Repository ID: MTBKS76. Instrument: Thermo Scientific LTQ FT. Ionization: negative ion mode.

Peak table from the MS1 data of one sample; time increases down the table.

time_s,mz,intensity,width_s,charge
4648,588.378,2.4e3,26,-
4653,477.328,1.0e4,156,1
4653,1043.508,6.7e3,37,1
4653,1110.490,1.8e3,26,-
4655,797.547,1.0e4,37,1
4655,909.478,3.8e3,30,-
4655,1042.506,3.8e3,19,-
4655,535.386,2.0e3,33,-
4655,1089.515,2.0e3,10,1
4657,662.480,1.9e4,163,-
4657,875.470,5.8e3,28,1
4657,721.503,3.0e3,26,-
4657,740.518,2.9e3,130,-
4657,573.326,2.2e3,35,-
4657,939.525,1.9e3,17,-
4657,1050.517,1.8e3,29,-
4657,1046.508,1.8e3,30,-
4659,748.518,1.5e4,49,1
4659,641.576,1.2e4,39,-
4659,876.567,6.5e3,158,1
4659,701.544,6.1e3,30,1
4659,1040.551,5.8e3,28,1
4659,742.552,5.2e3,33,-
4659,915.503,4.8e3,28,1
4659,869.496,4.6e3,35,1
4659,659.551,4.5e3,35,1
4659,690.582,4.1e3,30,-
4659,704.573,3.8e3,130,1
4659,829.464,3.4e3,35,1
4659,794.465,3.1e3,22,-
4659,521.334,3.0e3,30,-
4659,537.295,2.9e3,30,-
4659,792.468,2.6e3,33,-
4659,949.508,2.6e3,16,-
4659,860.653,2.4e3,14,-
4659,696.545,2.2e3,37,-
4659,1023.521,2.1e3,24,-
4659,821.571,2.0e3,28,-
4659,1043.713,2.0e3,48,-
4661,675.363,1.2e4,26,1
